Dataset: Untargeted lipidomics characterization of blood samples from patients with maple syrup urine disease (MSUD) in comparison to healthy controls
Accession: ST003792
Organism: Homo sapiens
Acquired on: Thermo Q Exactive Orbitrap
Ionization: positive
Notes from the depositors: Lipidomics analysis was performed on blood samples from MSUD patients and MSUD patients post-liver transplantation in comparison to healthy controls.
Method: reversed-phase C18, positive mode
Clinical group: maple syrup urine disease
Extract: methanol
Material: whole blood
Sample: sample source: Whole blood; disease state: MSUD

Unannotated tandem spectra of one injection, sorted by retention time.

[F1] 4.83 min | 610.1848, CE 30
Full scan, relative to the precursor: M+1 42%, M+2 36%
strong (>30%): 562.9517 355.0675 73.0475 226.8814 209.0309

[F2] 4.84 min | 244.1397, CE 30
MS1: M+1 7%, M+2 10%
strong (>30%): 119.0193 161.0658 142.0349 179.0768
medium (5-30%): 101.0088 137.0292 160.0455 169.0856

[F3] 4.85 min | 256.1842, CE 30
strong (>30%): 256.1843
medium (5-30%): 79.0341 58.9927 58.9348 56.9136 57.9342 81.9113

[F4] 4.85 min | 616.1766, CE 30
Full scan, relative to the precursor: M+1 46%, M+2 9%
strong (>30%): 188.1789 264.2696 75.9279 59.9416 138.1063 73.9675

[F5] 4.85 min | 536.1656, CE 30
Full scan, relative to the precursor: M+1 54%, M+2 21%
strong (>30%): 299.0602 167.0558 526.7411 163.1643

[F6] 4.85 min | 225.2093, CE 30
strong (>30%): 142.0350 102.1281 119.0189 208.8087

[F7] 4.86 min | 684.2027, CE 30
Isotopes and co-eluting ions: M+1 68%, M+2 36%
strong (>30%): 168.9241 373.3673 350.1395 81.8745 151.8228 60.0891

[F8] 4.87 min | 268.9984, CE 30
strong (>30%): 104.9927 223.1806
medium (5-30%): 179.1511 123.0424

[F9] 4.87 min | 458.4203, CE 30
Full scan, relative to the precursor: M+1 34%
strong (>30%): 88.1125 128.9793 244.0056 96.1196

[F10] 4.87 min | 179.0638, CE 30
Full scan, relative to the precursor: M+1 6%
strong (>30%): 179.0639
medium (5-30%): 91.5515 91.5567 121.7920 126.2287 115.3005 100.0292 110.2659 74.1804 106.4007 78.6982 69.5361 65.3436

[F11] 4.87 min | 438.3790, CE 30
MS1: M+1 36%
strong (>30%): 91.5519 91.5568 94.3241 268.2293 222.4187 73.0539 66.3978 58.6705 55.4614

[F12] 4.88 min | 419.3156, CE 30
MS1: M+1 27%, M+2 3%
strong (>30%): 71.0863 85.1019 149.0234 57.0708 357.8670 296.2268
medium (5-30%): 334.8186

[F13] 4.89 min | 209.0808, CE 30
strong (>30%): 149.0232 91.5524
medium (5-30%): 144.6268 94.9181

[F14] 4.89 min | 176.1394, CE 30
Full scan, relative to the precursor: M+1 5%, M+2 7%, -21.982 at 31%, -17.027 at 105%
strong (>30%): 118.0866
medium (5-30%): 91.5556 121.2113 82.3623 69.1023 84.6023 73.7058 85.8393 73.6273 78.6406 61.4497

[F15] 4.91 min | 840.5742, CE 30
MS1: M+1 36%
strong (>30%): 635.4549 651.4738 178.8126 429.6642 393.2984 143.8687 153.0084 430.8235 127.1028 69.0747

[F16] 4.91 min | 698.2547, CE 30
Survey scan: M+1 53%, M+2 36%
strong (>30%): 515.9693 239.0949 604.9833 439.3462 405.4227 338.8604 166.8859 243.1756 106.0656 57.0653

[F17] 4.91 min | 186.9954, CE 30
strong (>30%): 88.0221 104.9929
medium (5-30%): 165.0235

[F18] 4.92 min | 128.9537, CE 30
strong (>30%): 88.1128 128.9537
medium (5-30%): 62.9825 101.1078
weak (<5%): 56.0050

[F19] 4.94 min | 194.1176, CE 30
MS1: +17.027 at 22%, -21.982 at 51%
strong (>30%): 194.1172 135.0440
medium (5-30%): 177.9644 77.8770 110.9138 52.9828

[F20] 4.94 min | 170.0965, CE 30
strong (>30%): 170.0963
medium (5-30%): 86.0971 92.0497 141.1283 69.0701

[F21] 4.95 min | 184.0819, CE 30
strong (>30%): 119.0188 174.1812

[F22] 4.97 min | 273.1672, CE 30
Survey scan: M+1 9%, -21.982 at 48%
strong (>30%): 273.1666
medium (5-30%): 81.9203 227.0024 93.0694 66.9428 50.9846

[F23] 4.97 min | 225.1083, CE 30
strong (>30%): 142.0350 119.0191 161.0660 179.0764
medium (5-30%): 160.0452

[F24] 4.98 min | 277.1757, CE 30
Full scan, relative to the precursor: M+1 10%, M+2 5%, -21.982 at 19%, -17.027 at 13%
strong (>30%): 277.1753 157.0498 174.1118
medium (5-30%): 130.0863 184.8369 100.0767 60.8987 63.9179

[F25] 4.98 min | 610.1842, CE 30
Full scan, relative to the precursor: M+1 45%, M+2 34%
strong (>30%): 355.0660 285.0081 73.0471 299.7389 74.9044 61.9012 50.0171

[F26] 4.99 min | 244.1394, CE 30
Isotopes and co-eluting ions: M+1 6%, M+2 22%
strong (>30%): 119.0195 161.0658 142.0351 137.0294 179.0766
medium (5-30%): 101.0091 83.8981 54.9362

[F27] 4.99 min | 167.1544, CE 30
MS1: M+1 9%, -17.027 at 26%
strong (>30%): 167.1546
medium (5-30%): 149.0237 107.0859 164.1660 57.0437

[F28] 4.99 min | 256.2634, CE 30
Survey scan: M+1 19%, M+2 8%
strong (>30%): 256.2636 89.0603 133.0860

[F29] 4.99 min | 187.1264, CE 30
strong (>30%): 88.0221 187.1265 104.9929
medium (5-30%): 183.1912 72.9759

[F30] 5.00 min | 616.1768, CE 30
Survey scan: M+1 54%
strong (>30%): 80.9174 319.1880 70.0638 52.8947

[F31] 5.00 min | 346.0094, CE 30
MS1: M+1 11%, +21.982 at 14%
strong (>30%): 115.6023 91.5533 252.5431 99.7049 165.9547 57.2866 104.5043 55.8928 51.6186 51.3750

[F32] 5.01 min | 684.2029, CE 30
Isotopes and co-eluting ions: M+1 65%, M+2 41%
strong (>30%): 91.0583 621.6789 536.2343 516.4689 463.3273 359.0282 383.3427 63.9172
